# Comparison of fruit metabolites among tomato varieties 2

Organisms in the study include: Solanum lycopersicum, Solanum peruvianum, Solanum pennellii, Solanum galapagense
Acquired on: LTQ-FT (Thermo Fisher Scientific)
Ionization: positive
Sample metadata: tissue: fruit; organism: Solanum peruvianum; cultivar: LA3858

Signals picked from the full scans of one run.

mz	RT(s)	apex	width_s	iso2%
446.196	1302	5.3e4	21	-
1102.705	1302	2.2e4	53	-
309.998	1302	1.5e4	22	-
1123.682	1304	1.3e4	13	-
446.190	1304	9.8e3	17	-
610.214	1306	9.4e3	13	-
266.233	1308	3.1e4	9	-
599.310	1308	2.6e4	8	-
797.043	1308	1.9e4	8	-
610.274	1308	1.3e4	15	-
142.098	1308	7.0e3	11	-
561.790	1310	3.7e4	10	-
810.900	1310	1.9e4	62	-
1119.727	1310	1.8e4	35	-
378.043	1310	8.9e3	13	-
1113.537	1312	5.5e4	8	-
525.278	1313	3.0e4	11	-
295.103	1313	2.0e4	11	-
738.447	1315	6.7e4	7	-
812.429	1315	5.2e4	7	-
1430.554	1315	2.1e4	13	-
325.112	1315	1.7e4	18	-
316.119	1317	5.2e4	7	-
379.040	1317	4.4e4	9	-
487.170	1320	6.4e4	12	-
1196.596	1320	2.8e4	9	-
547.268	1322	4.0e4	10	-
555.289	1324	3.0e4	9	-
325.113	1330	5.6e4	9	-
619.195	1332	5.2e4	16	-
527.298	1341	4.3e4	10	-
540.310	1341	2.4e4	10	-
257.132	1347	2.5e4	5	-
266.233	1348	3.6e4	12	-
249.206	1350	3.5e4	17	-
610.212	1350	9.4e3	27	-
330.131	1352	5.2e4	11	-
519.150	1352	3.2e4	9	-
1068.531	1352	2.2e4	10	-
1098.542	1352	1.5e4	18	-
810.886	1352	1.4e4	25	-
330.140	1352	1.1e4	8	-
377.042	1353	5.7e4	32	-
1123.680	1353	1.3e4	25	-
143.118	1355	1.3e4	31	-
541.281	1357	2.2e4	25	-
224.186	1357	1.5e4	40	-
678.386	1359	6.3e4	6	-
567.771	1359	5.2e4	8	-
249.206	1359	3.0e4	15	-
811.391	1359	9.1e3	11	-
1046.555	1361	5.2e4	7	-
590.406	1361	2.9e4	7	-
450.222	1361	2.4e4	7	-
324.207	1361	1.2e4	22	-
269.811	1361	1.1e4	7	-
236.114	1361	9.6e3	27	-
236.184	1363	5.0e4	24	-
549.161	1363	2.9e4	9	-
841.466	1363	2.7e4	11	-
239.212	1363	1.4e4	25	-
1070.101	1363	8.3e3	7	-
378.040	1364	2.4e4	13	-
1102.704	1364	2.1e4	32	-
1069.572	1364	1.9e4	9	-
179.874	1364	9.5e3	13	-
459.187	1366	6.4e4	7	-
376.035	1366	5.4e4	43	-
266.233	1366	3.7e4	36	-
609.270	1368	5.7e4	34	-
1118.726	1368	2.4e4	31	-
198.185	1368	1.3e4	22	-
818.915	1368	1.2e4	17	-
810.436	1370	1.2e4	24	-
309.998	1370	8.9e3	22	-
640.203	1372	4.1e4	5	-
249.206	1372	3.4e4	14	-
359.750	1374	1.5e4	24	-
842.462	1376	6.4e4	9	-
295.103	1376	4.8e4	7	-
579.771	1376	4.8e4	7	-
1137.617	1377	3.7e4	9	-
394.318	1377	1.7e4	16	-
609.299	1377	1.1e4	29	-
650.431	1379	3.3e4	12	-
810.899	1379	2.5e4	47	-
553.794	1379	2.0e4	11	-
143.118	1379	1.2e4	11	-
1048.536	1381	4.9e4	5	-
524.781	1381	3.9e4	5	-
519.151	1383	6.4e4	16	-
448.205	1383	8.8e3	14	-
654.220	1384	3.1e4	20	-
199.030	1384	1.2e4	11	-
679.298	1388	2.3e4	7	-
1085.991	1390	6.4e4	7	-
1085.740	1390	5.8e4	7	-
448.212	1390	4.1e4	18	-
541.281	1390	2.5e4	19	-
378.040	1390	2.4e4	16	-
